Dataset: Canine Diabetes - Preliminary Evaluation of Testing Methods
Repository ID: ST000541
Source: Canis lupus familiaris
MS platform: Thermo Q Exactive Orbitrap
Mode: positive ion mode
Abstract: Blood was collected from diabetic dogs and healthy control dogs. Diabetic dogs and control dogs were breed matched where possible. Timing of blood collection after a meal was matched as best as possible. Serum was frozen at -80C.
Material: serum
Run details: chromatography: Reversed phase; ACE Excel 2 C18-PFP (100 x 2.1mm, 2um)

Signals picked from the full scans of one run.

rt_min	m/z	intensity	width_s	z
0.69	408.768	7.8e5	2	-
0.69	122.924	7.4e5	2	-
0.69	338.784	7.3e5	2	-
0.69	358.842	6.3e5	2	-
0.69	226.861	6.1e5	2	-
0.69	156.877	5.9e5	2	-
0.69	164.909	5.8e5	2	-
0.69	410.766	4.4e5	2	-
0.69	646.683	4.2e5	2	-
0.69	512.705	4.1e5	2	-
0.69	476.756	3.8e5	2	-
0.69	396.743	3.4e5	2	-
0.69	464.730	3.1e5	2	-
0.69	534.714	3.0e5	2	-
0.69	474.759	3.0e5	2	-
0.69	524.685	2.9e5	2	-
0.69	592.673	2.3e5	2	-
0.69	526.684	2.2e5	1	-
0.69	84.911	2.0e5	2	-
0.69	420.794	1.9e5	2	-
0.69	79.990	1.9e5	2	-
0.69	100.917	1.9e5	2	-
0.69	544.744	1.9e5	2	-
0.69	888.546	1.8e5	1	-
0.69	350.810	8.7e5	2	-
0.69	114.893	8.5e5	2	-
0.69	292.851	7.7e5	2	-
0.69	268.027	7.6e5	1	-
0.69	416.800	5.2e5	2	-
0.69	360.839	5.0e5	2	-
0.69	418.797	4.8e5	2	-
0.69	255.977	4.7e5	1	-
0.69	352.807	3.6e5	2	-
0.69	205.092	3.3e5	1	-
0.69	468.724	3.2e5	2	-
0.69	238.841	3.1e5	2	-
0.69	135.977	2.8e5	2	-
0.69	284.001	2.4e5	1	-
0.69	240.838	2.1e5	2	-
0.69	486.785	1.9e5	2	-
0.70	355.057	7.7e5	1	-
0.70	336.014	6.2e5	1	-
0.70	398.740	5.6e5	2	-
0.70	265.088	4.7e5	1	-
0.70	183.110	4.3e5	1	-
0.70	214.056	4.1e5	1	-
0.70	237.054	3.6e5	1	-
0.70	202.068	2.5e5	1	-
0.70	165.987	2.4e5	2	-
0.70	211.141	1.0e6	1	-
0.70	179.090	1.0e6	1	-
0.70	185.960	4.1e5	2	-
0.70	149.993	3.9e5	1	-
0.70	138.052	2.6e5	5	-
0.70	237.972	2.5e5	2	-
0.70	202.006	2.1e5	1	-
0.70	225.034	1.3e6	1	-
0.70	270.797	1.2e6	2	-
0.70	212.839	1.1e6	2	-
0.70	214.836	1.0e6	2	-
0.70	271.039	6.1e5	1	-
0.70	318.773	5.7e5	1	-
0.70	328.755	4.8e5	1	-
0.70	257.998	4.3e5	1	-
0.70	216.833	3.7e5	2	-
0.70	207.971	3.3e5	1	-
0.70	276.788	2.6e5	2	-
0.70	259.964	2.1e5	1	-
0.70	315.957	1.9e5	1	-
0.70	370.740	1.4e6	1	-
0.70	128.032	1.3e6	1	-
0.70	176.115	1.2e6	1	-
0.70	76.039	1.1e6	1	-
0.70	260.814	1.0e6	2	-
0.70	274.791	9.8e5	2	-
0.70	490.651	9.4e5	1	-
0.70	488.654	9.4e5	1	-
0.70	434.690	9.0e5	1	-
0.70	376.731	9.0e5	1	-
0.70	330.752	8.2e5	1	-
0.70	157.073	8.0e5	1	-
0.70	388.711	7.9e5	1	-
0.70	492.648	7.7e5	1	-
0.70	227.943	7.6e5	1	-
0.70	428.699	7.6e5	1	-
0.70	390.708	6.0e5	1	-
0.70	112.037	5.4e5	1	-
0.70	448.666	5.1e5	1	-
0.70	446.669	4.6e5	1	-
0.70	171.016	4.2e5	1	-
0.70	345.858	3.9e5	1	-
0.70	343.860	3.6e5	1	-
0.70	229.940	3.6e5	1	-
0.70	392.705	3.5e5	1	-
0.70	70.065	3.5e5	1	-
0.70	386.714	3.5e5	1	-
0.70	158.092	2.8e5	1	-
0.70	403.816	2.6e5	1	-
0.70	259.996	2.1e5	1	-
0.70	249.935	2.0e5	1	-
0.71	177.024	1.3e6	2	-
0.71	224.112	1.2e6	1	-
0.71	126.102	1.2e6	1	-
0.71	494.842	1.1e6	1	-
0.71	496.839	7.6e5	1	-
0.71	285.902	7.6e5	1	-
0.71	492.844	5.9e5	1	-
0.71	380.921	5.8e5	1	-
0.71	259.027	5.4e5	2	-
0.71	172.057	5.0e5	1	-
0.71	322.963	5.0e5	1	-
0.71	316.985	4.4e5	1	-
0.71	328.997	4.1e5	1	-
0.71	424.871	4.0e5	1	-
0.71	482.829	3.9e5	1	-
0.71	422.874	3.9e5	1	-
0.71	287.900	3.6e5	1	-
0.71	180.003	3.5e5	1	-
0.71	184.073	3.3e5	1	-
0.71	264.973	2.9e5	1	-
0.71	184.108	2.4e5	2	-
0.71	368.909	2.2e5	1	-
0.71	337.904	2.1e5	1	-
0.71	221.063	1.9e5	1	-
0.71	484.826	1.8e5	1	-
0.71	207.013	1.2e6	2	-
0.71	308.953	1.0e6	1	-
0.71	364.915	8.6e5	1	-
0.71	221.987	8.0e5	1	-
0.71	366.912	7.6e5	1	-
0.71	167.021	4.1e5	2	-
0.71	124.897	3.1e5	2	-
0.71	408.006	2.9e5	1	-
0.71	279.945	2.8e5	1	-
0.71	223.985	2.4e5	1	-
0.71	359.091	9.1e5	1	-
0.71	129.091	8.4e5	48	-
0.71	429.061	5.5e5	1	-
0.71	316.054	5.5e5	1	-
0.71	350.049	5.4e5	1	-
0.71	371.102	4.9e5	1	-
0.71	244.078	4.7e5	2	-
0.71	417.049	4.0e5	1	-
0.71	111.080	3.7e5	24	-
0.71	125.059	2.8e5	6	-
0.71	203.352	1.9e5	2	-
0.72	150.076	1.1e6	2	-
0.72	265.069	6.5e5	2	-
0.72	271.077	6.5e5	1	-
0.72	205.067	5.1e5	2	-
0.72	338.035	4.0e5	1	-
0.72	215.125	3.2e5	1	-
0.72	129.066	2.1e5	3	-
0.72	84.044	1.4e6	3	1
0.72	337.108	7.5e5	1	-
0.72	215.069	3.3e5	2	-
0.72	202.747	2.3e5	2	-
0.72	439.128	1.9e5	1	-
0.72	101.071	1.1e6	2	-
0.72	115.075	9.8e5	12	-
0.72	114.562	4.4e5	1	-
0.73	171.089	1.3e6	2	-
0.73	342.138	4.2e5	2	-
0.73	168.065	2.8e5	2	-
0.73	123.044	2.4e5	6	-
0.73	81.044	2.3e5	2	-
0.73	286.161	2.1e5	1	-
0.73	109.028	7.3e5	2	-
0.73	204.086	5.0e5	2	-
0.73	153.034	3.4e5	2	-
0.73	157.133	3.3e5	2	-
0.73	88.039	2.6e5	4	-
0.73	109.101	2.4e5	7	-
0.73	99.080	2.2e5	3	-
0.73	290.075	2.0e5	2	-
0.73	153.127	1.9e5	1	-
0.73	247.059	1.9e5	2	-
0.73	144.065	1.4e6	3	-
0.73	180.086	1.4e6	4	-
0.73	349.121	3.6e5	2	-
0.73	139.111	3.3e5	7	-
0.74	203.138	3.5e5	2	-
0.74	141.066	3.1e5	2	-
0.74	86.060	2.6e5	7	-
0.74	357.106	2.4e5	1	-
0.74	154.047	1.2e6	3	1
0.74	174.019	7.9e5	2	-
0.75	390.104	6.8e5	1	-
0.75	332.144	3.0e5	2	-
0.75	196.064	2.0e5	2	-
0.75	218.149	9.4e5	1	1
0.75	296.065	5.6e5	2	-
0.75	252.107	5.6e5	2	-
0.75	274.089	4.2e5	2	-
0.75	263.085	3.8e5	1	-
0.75	240.131	3.5e5	2	-
0.75	468.140	3.0e5	1	-
0.75	234.097	2.4e5	3	-
0.75	217.067	2.1e5	1	-
0.75	245.073	1.2e6	2	-
